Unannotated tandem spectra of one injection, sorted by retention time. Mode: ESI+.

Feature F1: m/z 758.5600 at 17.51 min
184.0456 : 1.000
184.9965 : 0.238
186.0042 : 0.064
698.5138 : 0.028
699.4694 : 0.041
758.5578 : 0.093

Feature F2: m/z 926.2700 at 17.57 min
267.0302 : 0.022
281.1288 : 0.027
282.2413 : 0.014
283.1060 : 0.016
341.0281 : 0.034
342.0817 : 0.020
343.0923 : 0.022
355.0779 : 0.180
356.0584 : 0.090
357.0877 : 0.100
371.0685 : 0.088
372.0691 : 0.047
373.1718 : 0.060
429.1068 : 0.226
430.1158 : 0.175
431.1046 : 0.214
445.0754 : 0.069
446.0951 : 0.036
447.1924 : 0.067
503.1156 : 0.028
504.1281 : 0.021
505.2451 : 0.036
519.1959 : 0.027
520.1980 : 0.017
521.1937 : 0.037
577.1190 : 0.015
579.1096 : 0.024
595.2241 : 0.015
652.1567 : 0.023
653.1904 : 0.040
669.3266 : 0.017
805.5417 : 0.015
875.3139 : 0.029
888.9452 : 0.016
889.9666 : 0.133
891.1838 : 1.000

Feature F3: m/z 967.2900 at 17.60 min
337.1924 : 0.164
393.4091 : 0.254
409.3427 : 0.376
416.3474 : 0.140
467.4193 : 0.241
503.5146 : 0.208
515.4302 : 0.172
597.4271 : 0.270
632.5698 : 0.182
640.6793 : 0.158
665.5303 : 0.145
736.5131 : 0.138
739.5793 : 0.172
780.7225 : 0.142
784.8529 : 0.233
804.3806 : 0.923
805.7025 : 0.197
819.5798 : 0.158
824.7357 : 0.240
828.4818 : 0.268
830.6014 : 0.172
836.0419 : 0.142
840.1378 : 0.208
853.0458 : 0.247
857.0201 : 0.162
872.8792 : 0.383
878.6003 : 0.244
881.7391 : 0.166
906.4521 : 0.188
908.7310 : 0.307
909.7122 : 0.199
913.8372 : 0.187
925.5607 : 0.154
931.8126 : 0.252
937.8815 : 0.159
949.5508 : 1.000

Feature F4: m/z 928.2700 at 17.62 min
269.0411 : 0.023
281.1330 : 0.038
285.0297 : 0.023
343.1436 : 0.025
355.0693 : 0.087
356.1505 : 0.079
357.1029 : 0.154
358.1220 : 0.042
359.1270 : 0.029
371.2103 : 0.051
372.1424 : 0.041
373.0303 : 0.061
374.1802 : 0.027
375.1469 : 0.022
429.1716 : 0.099
430.1238 : 0.153
431.0851 : 0.254
432.1644 : 0.104
433.1515 : 0.088
445.2802 : 0.028
446.3320 : 0.027
447.1879 : 0.063
448.2088 : 0.038
449.0244 : 0.031
505.1886 : 0.049
506.2133 : 0.026
521.3875 : 0.027
523.2072 : 0.025
581.2312 : 0.034
653.3149 : 0.037
655.2696 : 0.034
782.7487 : 0.074
783.7396 : 0.049
891.2982 : 0.068
892.3456 : 0.199
893.2690 : 1.000

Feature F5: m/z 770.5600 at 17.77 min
184.0390 : 1.000
185.0272 : 0.221
185.9937 : 0.052
645.5386 : 0.059
646.5078 : 0.088
710.4632 : 0.015
770.5671 : 0.063

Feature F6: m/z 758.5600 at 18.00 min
184.0716 : 1.000
185.0491 : 0.218
186.0439 : 0.060
633.5831 : 0.013
634.6485 : 0.017

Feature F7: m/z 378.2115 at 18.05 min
85.1127 : 0.080
95.1006 : 0.121
97.0189 : 0.234
99.0688 : 0.556
111.0368 : 0.266
113.0932 : 0.246
131.1359 : 0.084
137.1731 : 0.160
139.0823 : 0.079
141.1556 : 0.248
157.0312 : 0.326
159.1554 : 0.126
169.2170 : 0.055
178.2199 : 0.085
191.1919 : 0.062
195.1619 : 0.190
199.2063 : 0.068
231.1181 : 0.085
246.0896 : 0.058
248.2019 : 0.429
252.1121 : 0.071
263.0999 : 0.105
285.2256 : 0.062
295.3280 : 0.072
311.1720 : 0.059
318.2024 : 0.260
319.1784 : 0.124
320.2342 : 0.073
327.3931 : 0.055
334.2035 : 0.087
342.4259 : 0.093
343.2887 : 0.216
350.3371 : 0.105
359.3589 : 0.123
360.2993 : 1.000
361.2896 : 0.826

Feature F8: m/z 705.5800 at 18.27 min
184.0592 : 1.000
185.0209 : 0.248
186.0316 : 0.098
686.5237 : 0.062
687.5818 : 0.117

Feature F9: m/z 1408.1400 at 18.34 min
367.1556 : 0.013
685.6447 : 0.022
686.6840 : 0.025
703.7393 : 0.875
704.6400 : 1.000
705.6036 : 0.185
717.6823 : 0.036
718.6918 : 0.039
807.8042 : 0.011
885.4009 : 0.010
886.7720 : 0.591
887.7355 : 0.800
888.7081 : 0.188

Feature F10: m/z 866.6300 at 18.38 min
462.9074 : 0.017
522.8253 : 0.010
538.7436 : 0.012
541.8865 : 0.012
561.3353 : 0.013
663.5806 : 0.013
681.7085 : 0.063
722.4689 : 0.010
723.9259 : 0.012
726.8087 : 0.013
753.4904 : 0.010
795.8007 : 0.011
806.8538 : 0.020
807.6785 : 0.152
808.6677 : 1.000
809.3930 : 0.019
810.1451 : 0.012
812.2868 : 0.015
828.6035 : 0.277
829.7503 : 0.071
836.6148 : 0.035
846.5508 : 0.014
848.7242 : 0.088
849.5254 : 0.015

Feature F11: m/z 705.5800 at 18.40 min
184.0775 : 1.000
185.0770 : 0.239
186.0627 : 0.086
686.6240 : 0.071
687.6722 : 0.104

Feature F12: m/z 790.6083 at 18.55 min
184.0759 : 0.350
524.3273 : 0.026
526.4584 : 0.014
610.7305 : 0.011
649.5690 : 0.134
661.6483 : 0.012
730.6880 : 0.037
731.7643 : 0.040
732.6596 : 1.000
773.6239 : 0.020

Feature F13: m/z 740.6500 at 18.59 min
184.0360 : 1.000
185.0852 : 0.248
186.0312 : 0.086
599.6957 : 0.016
710.7949 : 0.135
722.7082 : 0.137
723.5557 : 0.013
740.6580 : 0.086

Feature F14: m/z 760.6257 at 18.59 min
146.9818 : 0.101
184.0732 : 0.183
185.0769 : 0.040
186.0777 : 0.016
537.5698 : 0.024
555.5803 : 0.023
577.5625 : 1.000
578.5677 : 0.025
701.5551 : 0.482
702.5643 : 0.011
760.6295 : 0.036

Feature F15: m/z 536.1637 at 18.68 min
147.0656 : 0.121
149.0447 : 0.501
167.0552 : 0.069
207.0318 : 0.012
221.0842 : 0.140
223.0634 : 0.110
225.0428 : 0.033
239.0947 : 0.044
281.0507 : 1.000
297.0818 : 0.013
299.0613 : 0.750
326.9654 : 0.116
341.0176 : 0.150
344.9761 : 0.172
355.0696 : 0.032
359.0281 : 0.122
415.0362 : 0.527
503.1075 : 0.034

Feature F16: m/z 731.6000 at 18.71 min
184.0674 : 1.000
185.0802 : 0.282
186.1228 : 0.126
682.3665 : 0.063
713.6758 : 0.174

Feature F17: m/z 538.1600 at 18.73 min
147.0655 : 0.240
149.0446 : 0.958
150.0432 : 0.128
151.0413 : 0.273
167.0550 : 0.140
169.0519 : 0.039
221.0841 : 0.164
222.0846 : 0.054
223.0670 : 0.120
224.0626 : 0.032
225.0502 : 0.066
227.0398 : 0.033
239.0944 : 0.061
241.0920 : 0.028
281.0505 : 0.888
282.0510 : 0.410
283.0477 : 1.000
299.0611 : 0.678
300.0616 : 0.315
301.0584 : 0.765
326.9650 : 0.098
327.9651 : 0.079
328.9629 : 0.216
341.0178 : 0.099
342.0181 : 0.058
343.0149 : 0.203
344.9756 : 0.141
345.9759 : 0.109
346.9731 : 0.342
357.0654 : 0.049
359.0280 : 0.071
360.0281 : 0.043
361.0252 : 0.157
415.0357 : 0.098
416.0354 : 0.098
417.0339 : 0.616

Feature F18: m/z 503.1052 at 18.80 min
147.0654 : 0.238
149.0446 : 1.000
167.0551 : 0.141
221.0841 : 0.221
225.0427 : 0.011
239.0946 : 0.079
264.2677 : 0.031
280.2631 : 0.024
281.0504 : 0.860
283.0304 : 0.013
299.0611 : 0.649
324.9848 : 0.010
326.9654 : 0.241
341.0173 : 0.202
344.9758 : 0.381
359.0279 : 0.156
399.0010 : 0.024
415.0358 : 0.503

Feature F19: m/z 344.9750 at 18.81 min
109.1361 : 0.073
125.0399 : 0.109
203.2122 : 0.196
237.1116 : 0.178
243.2259 : 0.192
269.2842 : 0.097
299.2131 : 0.062
302.1972 : 0.270
327.2897 : 1.000

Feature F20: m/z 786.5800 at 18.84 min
120.9658 : 0.014
124.9996 : 0.044
127.0039 : 0.013
164.0080 : 0.018
184.0731 : 1.000
185.0767 : 0.397
186.0775 : 0.372
187.0809 : 0.076
623.5002 : 0.019
645.4838 : 0.064

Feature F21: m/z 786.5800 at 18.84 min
184.0089 : 1.000
185.0511 : 0.384
186.0565 : 0.311
187.0652 : 0.051
528.3911 : 0.015
645.5502 : 0.225
663.6038 : 0.030
743.5144 : 0.362
786.5859 : 0.066

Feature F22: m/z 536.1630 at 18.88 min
147.0653 : 0.154
149.0446 : 0.582
167.0550 : 0.070
207.0313 : 0.012
221.0839 : 0.151
223.0630 : 0.091
225.0425 : 0.061
239.0942 : 0.046
281.0504 : 1.000
283.0317 : 0.012
299.0611 : 0.744
326.9652 : 0.160
341.0170 : 0.143
344.9758 : 0.241
355.0705 : 0.034
359.0277 : 0.104
399.0060 : 0.013
415.0356 : 0.333

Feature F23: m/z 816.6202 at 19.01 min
184.1583 : 0.034
437.4246 : 0.012
461.1979 : 0.011
502.4641 : 0.026
503.5090 : 0.031
631.7828 : 0.233
675.8290 : 0.126
688.8226 : 0.014
757.8818 : 0.031
758.7853 : 1.000

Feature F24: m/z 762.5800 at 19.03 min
98.9837 : 0.012
124.9998 : 0.036
127.0040 : 0.014
184.0732 : 1.000
185.0768 : 0.418
186.0775 : 0.468
187.0809 : 0.097
188.0821 : 0.013

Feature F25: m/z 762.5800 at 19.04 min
184.0533 : 1.000
185.0579 : 0.475
186.0700 : 0.470
187.0413 : 0.101
188.0945 : 0.013
498.5157 : 0.015
499.4708 : 0.010
504.4230 : 0.011

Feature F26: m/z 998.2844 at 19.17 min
223.2574 : 0.013
267.1828 : 0.037
281.1413 : 0.066
281.9597 : 0.067
299.1215 : 0.023
325.0663 : 0.034
326.2572 : 0.014
341.1323 : 0.087
342.1599 : 0.030
355.1639 : 0.118
356.1871 : 0.105
359.9795 : 0.021
371.1642 : 0.031
372.0353 : 0.120
415.1543 : 0.020
429.2053 : 0.335
430.1400 : 0.280
445.3594 : 0.053
446.3319 : 0.056
463.0100 : 0.027
490.2409 : 0.014
503.2892 : 0.162
504.1956 : 0.187
519.2736 : 0.037
520.3105 : 0.048
651.8140 : 0.014
725.3704 : 0.040
737.6121 : 0.013
742.6036 : 0.013
778.3422 : 0.014
785.3444 : 0.014
925.7535 : 0.022
947.9981 : 0.016
962.3472 : 0.058
963.0954 : 0.160
964.3252 : 1.000

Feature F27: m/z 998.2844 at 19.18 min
251.0148 : 0.033
267.0518 : 0.036
268.9757 : 0.013
281.2048 : 0.102
285.0476 : 0.068
297.1613 : 0.017
299.1974 : 0.049
315.1070 : 0.013
324.9916 : 0.036
341.1114 : 0.087
355.0844 : 0.333
371.0777 : 0.221
378.0523 : 0.012
398.9308 : 0.016
415.2202 : 0.017
429.2224 : 0.567
445.1372 : 0.117
503.0958 : 0.639
503.7806 : 0.017
519.2971 : 0.062
577.2833 : 0.066
651.1825 : 0.039
725.2520 : 0.066
741.4313 : 0.026
946.6592 : 0.045
947.4044 : 0.020
960.8643 : 0.046
961.7706 : 0.062
962.7602 : 0.317
963.4868 : 1.000
966.0126 : 0.012

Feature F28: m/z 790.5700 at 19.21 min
184.0672 : 1.000
478.4004 : 0.028
480.4888 : 0.018
502.3486 : 0.039
504.4125 : 0.024
550.3680 : 0.134
605.6182 : 0.155
649.6201 : 0.127
650.6226 : 0.029
662.6655 : 0.063

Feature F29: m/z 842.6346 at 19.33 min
146.0270 : 0.022
146.9815 : 0.391
169.8595 : 0.026
184.0730 : 0.616
186.8288 : 0.028
187.0690 : 0.024
200.9991 : 0.025
379.9358 : 0.025
418.7577 : 0.029
493.4663 : 0.027
513.2447 : 0.026
637.5223 : 0.159
655.6531 : 0.034
659.5004 : 1.000
783.4941 : 0.116

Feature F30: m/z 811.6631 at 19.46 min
184.0598 : 1.000
185.0406 : 0.180
186.1340 : 0.070
511.4895 : 0.010
525.5496 : 0.011
648.7626 : 0.011
752.7700 : 0.024
753.7075 : 0.495

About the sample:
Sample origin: Homo sapiens
Instrument: LTQ Velos ETD
This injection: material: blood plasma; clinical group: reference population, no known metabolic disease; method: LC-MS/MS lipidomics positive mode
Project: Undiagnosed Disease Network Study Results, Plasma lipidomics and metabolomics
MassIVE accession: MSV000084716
